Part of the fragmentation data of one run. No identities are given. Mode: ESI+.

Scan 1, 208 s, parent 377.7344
(376.2318, 67),
(376.1827, 26),
(282.1927, 24),
(268.1712, 24),
(263.1348, 54),
(254.1964, 21),
(245.1339, 32),
(237.1704, 21),
(229.1582, 100),
(224.1819, 21),
(197.1274, 34),
(169.1369, 46),
(140.0736, 27),
(132.1060, 21),
(129.1014, 32),
(118.0850, 24),
(115.0923, 22),
(99.0942, 20)

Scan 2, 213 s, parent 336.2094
(334.1495, 13),
(314.1839, 21),
(297.1963, 14),
(263.1334, 14),
(217.1331, 17),
(199.1453, 67),
(197.1261, 13),
(195.1096, 14),
(171.1484, 64),
(169.1192, 18),
(167.1173, 25),
(147.0773, 13),
(132.1024, 100),
(130.0643, 19),
(126.0551, 27),
(121.0848, 14),
(120.0813, 65),
(86.0954, 54)

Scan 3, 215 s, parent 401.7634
(376.1999, 24),
(364.2346, 12),
(279.1271, 6),
(261.1337, 6),
(252.1409, 9),
(251.1503, 24),
(249.1000, 7),
(234.1190, 17),
(233.1477, 7),
(230.1596, 11),
(229.1549, 100),
(223.1568, 20),
(221.1018, 5),
(211.1452, 10),
(183.1466, 7),
(178.1399, 9),
(166.0614, 6),
(116.0709, 7)

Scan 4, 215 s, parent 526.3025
(526.3038, 100),
(524.2855, 23),
(413.2234, 9),
(397.2719, 8),
(395.2230, 27),
(312.1721, 32),
(284.1730, 10),
(263.1368, 17),
(255.1299, 9),
(244.1302, 10),
(230.1136, 9),
(229.1531, 55),
(227.1564, 37),
(215.1388, 59),
(183.1477, 11),
(181.0982, 14),
(171.0918, 28),
(116.0691, 16)

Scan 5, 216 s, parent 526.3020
(526.3011, 100),
(414.2154, 6),
(413.2206, 13),
(395.2284, 26),
(312.1718, 37),
(284.1778, 6),
(268.1464, 6),
(267.1490, 7),
(229.1565, 26),
(228.1564, 8),
(227.1548, 15),
(217.1411, 6),
(215.1396, 26),
(183.1512, 11),
(181.0962, 7),
(171.0936, 20),
(158.0831, 7),
(116.0703, 5)

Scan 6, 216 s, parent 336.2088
(280.2021, 14),
(229.1554, 17),
(220.1144, 19),
(213.0830, 14),
(197.1236, 23),
(195.1217, 37),
(192.0115, 15),
(185.1662, 16),
(181.0844, 27),
(180.0790, 21),
(171.1515, 66),
(169.1324, 20),
(167.1205, 18),
(166.0709, 21),
(132.1020, 100),
(126.0457, 19),
(120.0826, 46),
(86.0972, 40)

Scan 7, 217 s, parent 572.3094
(572.3105, 16),
(570.3353, 7),
(344.1736, 15),
(342.1856, 6),
(245.1263, 10),
(244.1264, 8),
(230.1500, 15),
(230.1139, 43),
(229.1544, 100),
(229.1223, 16),
(227.1119, 7),
(217.1243, 7),
(211.1414, 6),
(200.1478, 7),
(199.1442, 7),
(197.0920, 14),
(171.1474, 8),
(116.0693, 10)

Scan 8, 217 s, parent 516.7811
(461.2900, 15),
(348.2022, 23),
(331.1693, 16),
(247.1175, 40),
(247.0758, 31),
(246.1174, 21),
(245.1110, 100),
(230.1178, 19),
(230.0938, 14),
(229.1530, 63),
(219.0808, 43),
(217.1361, 23),
(212.1430, 15),
(212.1078, 14),
(199.1459, 35),
(120.0812, 24),
(116.0698, 95),
(110.0757, 33)

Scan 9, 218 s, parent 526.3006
(526.3051, 83),
(413.2252, 42),
(395.2271, 19),
(326.1978, 25),
(264.0893, 20),
(263.1344, 34),
(245.1237, 22),
(244.1286, 28),
(236.1377, 71),
(235.1392, 25),
(229.1560, 100),
(226.1102, 19),
(216.1412, 20),
(215.1405, 60),
(197.1280, 30),
(171.0977, 34),
(136.0788, 27),
(116.0725, 28)

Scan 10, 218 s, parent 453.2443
(450.7864, 19),
(326.2069, 22),
(318.1804, 19),
(251.1550, 20),
(242.0503, 20),
(231.1707, 20),
(229.1541, 100),
(229.0875, 19),
(227.1019, 38),
(225.0682, 18),
(223.1568, 24),
(217.1406, 24),
(215.1363, 23),
(171.1134, 21),
(166.0850, 73),
(148.0642, 19),
(143.1144, 20),
(120.0799, 36)

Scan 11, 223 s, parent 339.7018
(326.2057, 12),
(325.2003, 28),
(325.1501, 5),
(308.1678, 5),
(280.1845, 5),
(244.1397, 4),
(240.1116, 7),
(229.1514, 6),
(213.1236, 11),
(212.1197, 100),
(207.1052, 4),
(195.0881, 6),
(185.1057, 18),
(156.0817, 5),
(117.0759, 7),
(116.0705, 92),
(105.0337, 4),
(86.0935, 5)

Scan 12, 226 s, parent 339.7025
(325.2111, 10),
(308.1815, 11),
(264.1834, 11),
(240.1226, 23),
(235.1837, 12),
(233.1170, 10),
(213.1168, 10),
(212.1191, 74),
(209.1042, 10),
(197.1035, 10),
(186.1142, 12),
(185.0961, 11),
(178.1439, 13),
(175.1163, 12),
(143.0879, 18),
(130.0567, 11),
(118.0649, 12),
(116.0704, 100)

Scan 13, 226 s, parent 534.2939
(531.2936, 16),
(342.1764, 12),
(342.1506, 11),
(328.2359, 11),
(326.2057, 14),
(246.1283, 20),
(245.1129, 100),
(241.1475, 13),
(230.1530, 35),
(230.1138, 11),
(229.1574, 76),
(215.1345, 18),
(213.1569, 14),
(183.1585, 12),
(136.0746, 18),
(120.0808, 15),
(116.0679, 12),
(114.0932, 11)

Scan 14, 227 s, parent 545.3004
(473.2854, 13),
(463.2575, 22),
(399.2000, 15),
(383.2282, 52),
(301.1893, 13),
(300.1931, 46),
(286.1826, 16),
(245.1267, 18),
(244.1318, 16),
(229.1542, 100),
(228.1427, 15),
(217.1337, 22),
(201.1249, 44),
(197.1300, 17),
(195.1145, 12),
(173.1283, 53),
(155.0856, 13),
(116.0705, 39)

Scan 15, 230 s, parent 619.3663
(554.3229, 19),
(477.9926, 23),
(457.2708, 20),
(360.1961, 18),
(345.1873, 19),
(344.1792, 82),
(342.1824, 18),
(341.1849, 16),
(312.2275, 37),
(263.1252, 16),
(245.1162, 69),
(244.1304, 47),
(231.1712, 17),
(230.1067, 23),
(229.1551, 100),
(227.1046, 26),
(213.1605, 49),
(199.1484, 17)

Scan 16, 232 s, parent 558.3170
(440.2467, 8),
(360.1909, 19),
(308.1964, 9),
(265.1407, 17),
(264.1342, 100),
(263.1398, 15),
(247.1491, 9),
(245.1201, 11),
(238.1302, 8),
(237.1412, 22),
(236.1405, 71),
(229.1564, 24),
(223.1120, 8),
(219.1141, 35),
(215.1394, 42),
(195.1179, 9),
(183.1469, 9),
(163.0529, 17)

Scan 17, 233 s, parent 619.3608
(583.3301, 39),
(539.9979, 21),
(455.2597, 23),
(427.2475, 21),
(344.1831, 100),
(342.1919, 22),
(313.2272, 27),
(312.2217, 42),
(269.9370, 22),
(267.9427, 22),
(245.1260, 54),
(244.1276, 27),
(229.1597, 36),
(229.1240, 22),
(227.1091, 51),
(213.1611, 35),
(199.1091, 29),
(116.0709, 23)

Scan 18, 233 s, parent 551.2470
(551.2513, 100),
(533.2303, 30),
(473.2793, 20),
(439.1650, 13),
(438.1595, 32),
(420.1520, 37),
(344.1853, 15),
(341.1128, 17),
(337.2222, 17),
(326.2035, 25),
(263.1361, 17),
(245.1257, 16),
(245.1164, 15),
(244.1282, 25),
(230.1140, 39),
(229.1548, 84),
(183.1508, 16),
(116.0720, 25)

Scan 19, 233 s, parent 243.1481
(243.1513, 100),
(225.1234, 10),
(210.1153, 9),
(203.0345, 6),
(132.0944, 19),
(122.0853, 19),
(118.0847, 14),
(92.0302, 14)

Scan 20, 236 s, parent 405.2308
(369.1884, 25),
(339.1898, 35),
(331.1013, 26),
(279.1183, 29),
(255.1426, 34),
(244.1261, 100),
(243.1579, 29),
(238.0950, 27),
(237.1601, 33),
(231.0919, 27),
(215.1336, 40),
(202.0807, 30),
(195.1203, 30),
(182.0781, 26),
(167.0844, 28),
(148.1086, 36),
(120.0812, 26),
(116.0747, 35)

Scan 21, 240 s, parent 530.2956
(399.1932, 13),
(398.1779, 12),
(380.1634, 22),
(310.2053, 13),
(301.1285, 14),
(296.0902, 12),
(285.1825, 20),
(255.1170, 21),
(245.1157, 13),
(230.1509, 19),
(230.1129, 20),
(229.1552, 100),
(216.1032, 14),
(166.0785, 13),
(155.0702, 12),
(133.0918, 15),
(116.0749, 25),
(103.0368, 21)

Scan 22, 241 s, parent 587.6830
(522.3203, 28),
(513.2980, 18),
(409.2416, 22),
(400.2254, 22),
(326.1990, 22),
(299.1739, 22),
(287.1359, 27),
(281.1485, 48),
(269.1172, 20),
(244.0886, 31),
(242.1862, 58),
(216.0958, 18),
(200.1400, 27),
(198.0836, 27),
(186.0875, 25),
(185.1293, 100),
(129.1037, 53),
(86.0983, 18)

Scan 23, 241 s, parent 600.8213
(584.3136, 28),
(535.2115, 24),
(495.2899, 24),
(444.1333, 23),
(411.2241, 62),
(399.2041, 40),
(383.2173, 54),
(302.1541, 38),
(289.1351, 30),
(284.1301, 37),
(263.2071, 23),
(255.1674, 22),
(240.1694, 21),
(237.1299, 22),
(230.1574, 67),
(229.1556, 100),
(183.1472, 22),
(182.0833, 25)

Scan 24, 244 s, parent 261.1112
(261.1094, 100),
(259.1871, 13)

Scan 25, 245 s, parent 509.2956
(395.2463, 31),
(394.2374, 88),
(327.2249, 23),
(326.1922, 15),
(282.1337, 16),
(281.1508, 100),
(265.1117, 17),
(259.0841, 16),
(255.1213, 18),
(251.1551, 21),
(245.1175, 24),
(230.1460, 21),
(229.1583, 69),
(211.1116, 16),
(193.1634, 16),
(170.0697, 15),
(117.0769, 16),
(116.0716, 27)

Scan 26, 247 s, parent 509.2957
(394.2372, 100),
(366.2336, 50),
(342.2441, 28),
(326.2120, 37),
(323.2084, 28),
(288.0754, 28),
(281.1538, 99),
(269.1559, 26),
(261.1002, 42),
(255.1106, 37),
(245.1150, 46),
(238.0789, 25),
(229.1558, 43),
(228.1261, 33),
(217.1309, 27),
(199.1130, 33),
(129.1027, 26),
(110.0699, 25)

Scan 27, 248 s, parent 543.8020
(408.2010, 6),
(365.1670, 7),
(326.1948, 6),
(261.1320, 9),
(255.1123, 5),
(244.1380, 8),
(235.1574, 5),
(233.1401, 9),
(230.1127, 8),
(229.1531, 20),
(221.0947, 6),
(211.1502, 7),
(201.1175, 5),
(183.1537, 11),
(132.1073, 8),
(120.0834, 7),
(117.0760, 6),
(116.0717, 100)

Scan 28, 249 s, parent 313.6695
(302.1306, 13),
(301.1293, 43),
(295.2337, 5),
(295.2172, 5),
(274.1415, 21),
(273.1321, 100),
(207.0546, 4),
(206.0599, 23),
(200.1681, 13),
(195.1305, 3),
(189.0462, 4),
(188.0473, 9),
(183.1503, 7),
(179.0647, 4),
(178.0575, 8),
(160.0517, 8),
(116.0718, 82),
(95.0544, 4)

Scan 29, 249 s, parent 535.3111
(535.3157, 100),
(455.2573, 22),
(418.2364, 32),
(393.2137, 22),
(326.2148, 26),
(321.1805, 47),
(293.1875, 76),
(265.1902, 34),
(244.1480, 22),
(229.1573, 82),
(215.1262, 31),
(194.1115, 25),
(182.1187, 44),
(180.1036, 55),
(170.1437, 28),
(150.0897, 25),
(132.0988, 25),
(116.0717, 73)

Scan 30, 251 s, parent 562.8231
(551.2207, 24),
(547.1519, 34),
(428.2777, 31),
(427.2582, 34),
(423.2105, 24),
(344.1828, 87),
(342.1882, 54),
(251.1412, 27),
(245.1330, 64),
(245.1107, 24),
(231.1189, 24),
(230.1779, 31),
(229.1523, 100),
(227.1001, 67),
(226.1205, 24),
(199.1485, 70),
(171.1510, 46),
(86.0941, 25)

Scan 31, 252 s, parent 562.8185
(540.3132, 19),
(455.2191, 28),
(369.2083, 19),
(346.1822, 18),
(344.1839, 100),
(336.1591, 20),
(247.1228, 26),
(245.1326, 39),
(245.1077, 28),
(229.1542, 54),
(227.0922, 36),
(199.1435, 19),
(199.1110, 39),
(185.0954, 20),
(171.1488, 48),
(118.0853, 31),
(117.0699, 19),
(116.0756, 22)

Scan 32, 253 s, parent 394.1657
(394.1667, 100),
(375.1714, 12),
(351.2268, 12),
(335.1455, 13),
(334.1451, 53),
(330.1595, 13),
(317.1429, 14),
(316.1401, 45),
(304.1320, 44),
(304.0554, 12),
(258.1281, 13),
(246.1171, 11),
(240.1201, 13),
(230.1646, 14),
(213.0900, 17),
(186.0931, 11),
(103.0403, 19),
(88.0355, 12)

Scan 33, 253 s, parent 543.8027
(505.2634, 13),
(449.1834, 9),
(358.1882, 9),
(327.2065, 7),
(321.1711, 7),
(268.7835, 8),
(261.1333, 8),
(245.1253, 10),
(244.1172, 7),
(234.1434, 8),
(233.1355, 17),
(230.1600, 8),
(229.1538, 41),
(229.1167, 13),
(218.0968, 12),
(188.1466, 7),
(183.1506, 10),
(116.0706, 100)

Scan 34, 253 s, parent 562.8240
(560.3298, 24),
(556.3394, 23),
(472.2301, 25),
(359.1956, 20),
(344.1822, 100),
(342.1851, 33),
(342.1490, 24),
(281.1323, 24),
(245.1186, 83),
(230.1150, 25),
(229.1543, 48),
(227.0986, 23),
(217.1150, 32),
(214.1228, 24),
(211.1763, 37),
(199.1433, 70),
(118.0817, 26),
(116.0687, 23)

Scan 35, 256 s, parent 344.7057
(343.2002, 19),
(329.1601, 20),
(288.0523, 16),
(250.1714, 15),
(249.1596, 100),
(244.1325, 25),
(239.1635, 16),
(230.1008, 21),
(229.1587, 87),
(221.1711, 21),
(218.0792, 18),
(213.0941, 26),
(186.0975, 14),
(167.1230, 32),
(148.0585, 24),
(131.0530, 27),
(116.0747, 39),
(95.0183, 16)

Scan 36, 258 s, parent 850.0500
(850.0523, 35),
(808.9969, 25),
(808.0048, 100),
(802.3185, 9),
(675.9685, 13),
(621.2089, 10),
(563.9703, 14),
(543.9648, 9),
(473.2872, 11),
(344.1812, 9),
(247.1317, 11),
(245.0771, 11),
(244.1125, 13),
(231.1601, 9),
(229.1564, 33),
(220.1035, 9),
(183.1505, 13),
(175.9950, 8)

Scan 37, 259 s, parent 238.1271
(238.1251, 100),
(208.0776, 5),
(194.0922, 8),
(163.1395, 3),
(163.0748, 13),
(109.0999, 6),
(106.0365, 9),
(105.0133, 11)

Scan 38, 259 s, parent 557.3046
(557.3077, 34),
(554.3372, 19),
(427.2352, 21),
(416.2567, 22),
(368.2729, 17),
(361.1926, 17),
(360.1923, 74),
(358.1449, 19),
(328.2216, 28),
(250.1335, 17),
(245.1140, 100),
(244.1364, 16),
(229.1645, 32),
(216.1394, 17),
(203.0995, 17),
(200.1192, 23),
(197.1187, 16),
(159.0923, 26)

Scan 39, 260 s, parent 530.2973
(530.3022, 92),
(527.3286, 15),
(401.1657, 14),
(366.1893, 17),
(300.1393, 28),
(299.1362, 48),
(274.1638, 18),
(273.1386, 14),
(271.1372, 20),
(244.1211, 17),
(230.1514, 35),
(229.1552, 67),
(229.1037, 16),
(227.1155, 20),
(217.1373, 15),
(200.0720, 100),
(132.1020, 22),
(116.0726, 29)

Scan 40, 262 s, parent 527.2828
(396.2009, 15),
(301.1378, 30),
(300.1466, 32),
(299.1401, 84),
(296.0876, 15),
(273.1430, 35),
(271.1458, 31),
(253.1448, 16),
(244.1350, 34),
(230.1512, 18),
(229.1565, 100),
(213.1277, 15),
(207.1031, 20),
(200.0672, 58),
(199.0305, 16),
(188.0403, 21),
(157.0052, 14),
(116.0645, 24)

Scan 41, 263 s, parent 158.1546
(158.1537, 100),
(130.9836, 3)

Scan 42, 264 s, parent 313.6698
(302.1303, 11),
(301.1292, 30),
(285.1757, 8),
(273.1335, 58),
(273.1029, 9),
(242.1470, 6),
(231.1348, 8),
(211.1458, 8),
(207.0598, 9),
(206.0545, 9),
(205.0773, 10),
(201.1157, 10),
(195.1374, 7),
(193.1212, 6),
(188.0465, 8),
(183.1447, 6),
(154.1613, 5),
(116.0713, 100)

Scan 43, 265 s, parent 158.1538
(158.1545, 100),
(158.1351, 25),
(158.0593, 30)

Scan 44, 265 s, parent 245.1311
(245.1341, 100),
(210.2098, 30),
(198.1377, 25),
(186.1221, 58),
(185.0900, 21),
(183.0835, 18),
(182.0851, 29),
(154.0722, 13),
(98.0542, 30)

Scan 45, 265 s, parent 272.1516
(272.1536, 92),
(253.1679, 20),
(244.1295, 16),
(241.1160, 15),
(240.1284, 100),
(227.1548, 26),
(227.0929, 15),
(226.1432, 79),
(211.1455, 20),
(211.0916, 15),
(208.1298, 15),
(195.1199, 22),
(194.1229, 37),
(184.0594, 16),
(166.1228, 23),
(166.0936, 16),
(155.1092, 15),
(152.0742, 18)

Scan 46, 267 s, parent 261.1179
(244.1186, 63),
(243.1115, 74),
(241.1469, 19),
(239.0070, 89),
(228.0394, 100),
(219.1053, 81),
(158.1199, 92),
(130.0794, 73)

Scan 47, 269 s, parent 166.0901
(166.0909, 100),
(162.0048, 45),
(147.0752, 28),
(138.9939, 31),
(125.9661, 15),
(84.9579, 23)

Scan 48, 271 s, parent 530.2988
(530.2995, 100),
(513.3356, 26),
(403.2475, 27),
(389.2123, 22),
(310.1555, 24),
(306.2320, 21),
(277.1283, 28),
(272.1440, 22),
(265.1431, 22),
(251.1049, 24),
(230.1586, 22),
(229.1593, 70),
(228.1316, 22),
(215.0951, 24),
(183.1458, 35),
(165.1461, 27),
(147.0885, 23),
(116.0560, 22)

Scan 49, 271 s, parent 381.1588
(381.1576, 100),
(344.1984, 8),
(331.2031, 7),
(321.1853, 7),
(316.2139, 7),
(308.1419, 9),
(293.1843, 7),
(253.0702, 7),
(231.1205, 8),
(230.1522, 7),
(216.0956, 6),
(214.1068, 7),
(175.0630, 11),
(163.0665, 8),
(160.0860, 7),
(118.0750, 7),
(106.0353, 7),
(105.0356, 23)

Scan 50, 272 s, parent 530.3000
(530.2921, 60),
(500.2435, 20),
(418.6894, 21),
(349.1762, 23),
(302.1029, 21),
(287.1286, 21),
(284.0942, 20),
(283.1038, 25),
(277.2256, 21),
(266.1094, 21),
(233.1234, 34),
(229.1575, 100),
(223.1570, 27),
(215.1390, 21),
(203.0892, 23),
(183.1509, 24),
(104.0786, 29),
(89.0630, 29)

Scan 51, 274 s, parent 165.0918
(165.0946, 100),
(157.0280, 8),
(149.0562, 7),
(147.0775, 12),
(135.0913, 10),
(134.0121, 7),
(120.0831, 16),
(110.9396, 7),
(106.0079, 12),
(105.0164, 9)

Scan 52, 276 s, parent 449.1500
(449.1473, 33),
(393.0793, 100),
(383.0940, 15),
(337.0291, 65),
(336.9566, 15),
(332.1630, 16),
(324.2082, 29),
(307.0996, 14),
(280.6917, 26),
(274.2134, 18),
(246.1328, 18),
(229.1576, 26),
(222.0930, 16),
(217.1425, 29),
(217.1033, 19),
(197.0340, 24),
(181.0302, 19),
(133.0859, 21)

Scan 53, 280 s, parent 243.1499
(243.1496, 100),
(225.0773, 5),
(215.0934, 4),
(215.0262, 5),
(214.1083, 7),
(207.0868, 4),
(199.1361, 6),
(198.1879, 8),
(197.1117, 4),
(189.1656, 6),
(184.0930, 5),
(170.0717, 6),
(163.1419, 4),
(154.0709, 4),
(151.1197, 5),
(145.1007, 4),
(139.0892, 5),
(118.0884, 5)

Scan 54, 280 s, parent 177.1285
(173.1010, 6),
(167.0410, 16),
(166.9933, 6),
(151.1023, 4),
(151.0192, 5),
(149.0236, 100),
(109.0802, 9)

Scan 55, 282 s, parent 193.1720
(193.1687, 100),
(184.0701, 18),
(174.9553, 11),
(135.1207, 25),
(105.0671, 25),
(95.0681, 20),
(93.0700, 5),
(83.0719, 19),
(82.0667, 49)

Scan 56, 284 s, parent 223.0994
(204.1439, 12),
(200.0207, 11),
(178.0553, 4),
(177.0565, 100),
(177.0123, 14),
(173.1165, 13),
(149.0233, 71),
(99.0435, 15)

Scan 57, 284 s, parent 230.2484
(230.2507, 100),
(215.1336, 15),
(213.1881, 16),
(212.2348, 20),
(195.1763, 17),
(195.0250, 8),
(193.1564, 18),
(184.0892, 17),
(181.1012, 49)

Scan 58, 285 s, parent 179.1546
(179.1569, 100),
(169.0074, 5),
(163.0396, 3),
(162.1316, 4),
(123.0878, 4),
(121.1309, 1)

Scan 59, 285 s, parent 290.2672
(290.2671, 100),
(288.1679, 7),
(252.1405, 7),
(251.1551, 8),
(243.2475, 6),
(243.2292, 9),
(242.2530, 19),
(224.1737, 7),
(223.1785, 5),
(223.1286, 7),
(179.1335, 10),
(179.0647, 7),
(178.1363, 6),
(170.0646, 7),
(167.1172, 6),
(158.1546, 7),
(155.0925, 8),
(116.0674, 16)

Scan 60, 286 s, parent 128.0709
(128.3409, 11),
(128.0723, 100),
(127.9852, 22),
(127.6220, 27)

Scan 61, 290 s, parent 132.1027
(132.1030, 57),
(86.0972, 100)

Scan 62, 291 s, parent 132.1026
(132.1014, 100),
(86.0942, 38)

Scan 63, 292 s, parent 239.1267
(239.1270, 100),
(213.0975, 8),
(165.1361, 8),
(163.0779, 7),
(95.0844, 11)

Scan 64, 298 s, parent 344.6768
(343.0811, 24),
(335.1444, 40),
(335.0927, 14),
(320.1868, 18),
(297.2100, 19),
(279.0835, 27),
(269.0751, 21),
(268.0655, 37),
(250.1243, 17),
(245.9888, 19),
(234.0228, 25),
(229.1575, 17),
(183.1449, 14),
(167.0544, 16),
(166.0653, 15),
(116.0710, 100),
(109.0673, 28),
(98.9863, 25)

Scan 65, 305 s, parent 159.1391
(159.1351, 100),
(149.0703, 20),
(141.1229, 24),
(123.1197, 13),
(123.0809, 10),
(121.0985, 16),
(117.0943, 16),
(104.0775, 15),
(103.0749, 16),
(97.1021, 16),
(90.0615, 26)

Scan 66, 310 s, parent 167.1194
(167.1197, 100),
(162.0102, 5),
(149.0669, 11),
(120.0864, 10),
(102.9739, 10)

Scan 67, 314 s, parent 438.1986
(438.1946, 100),
(436.1779, 5),
(419.2102, 9),
(395.7213, 8),
(349.3264, 12),
(346.0228, 9),
(319.1169, 8),
(304.1190, 7),
(303.1147, 8),
(211.1522, 12),
(192.8912, 12),
(140.0723, 8)

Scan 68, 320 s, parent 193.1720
(193.1700, 100),
(167.0677, 5),
(149.0561, 3),
(140.9055, 4),
(137.0992, 6),
(122.0832, 4)

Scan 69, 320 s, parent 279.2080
(279.2075, 100),
(277.2612, 12),
(264.1908, 10),
(262.1602, 19),
(261.2165, 10),
(247.1867, 13),
(247.1615, 24),
(237.1273, 13),
(219.1924, 20),
(219.1101, 28),
(185.1686, 18),
(123.1019, 21)

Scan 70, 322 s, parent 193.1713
(193.1732, 100),
(141.1351, 16),
(137.1065, 16),
(135.0452, 21),
(123.0905, 21)

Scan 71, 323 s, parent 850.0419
(850.0446, 58),
(809.9976, 11),
(808.9901, 36),
(808.0071, 100),
(807.9174, 17),
(776.3648, 11),
(675.9705, 11),
(561.9589, 16),
(523.9551, 13),
(490.2015, 12),
(431.9375, 15),
(402.2284, 11),
(339.9119, 11),
(319.9391, 14),
(293.1223, 12),
(248.9258, 11),
(216.9619, 11),
(103.0751, 13)

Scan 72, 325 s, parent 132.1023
(132.0994, 100),
(86.0924, 21),
(86.0783, 24)

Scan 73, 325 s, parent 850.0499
(808.0051, 100),
(716.5280, 7),
(675.9812, 19),
(572.0237, 6),
(563.9612, 8),
(558.2393, 6),
(504.9233, 8),
(451.9538, 6),
(431.9464, 12),
(359.9021, 6),
(355.0599, 7),
(348.9879, 6),
(342.0843, 6),
(340.9331, 6),
(320.9195, 6),
(319.9461, 7),
(236.9483, 10),
(196.0005, 6)

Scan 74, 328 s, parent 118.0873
(118.0874, 100),
(118.0705, 48),
(118.0351, 3)

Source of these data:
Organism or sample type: Staphylococcus warneri
Acquired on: maXis
Preparation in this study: Cultures in Tryptic Soy Broth, freeze-thawed to lyse cells, supernatant cleaned with Phree phospholipid removal plate using methanol, dried, resuspended in methanol with internal standard; LC-MS/MS on maXis qTOF.
Setting: healthy human skin isolate
Material: bacterial culture supernatant extract
Medium: Tryptic Soy Broth
Extract: methanol
Study: Staphylococcus healthy skin isolates
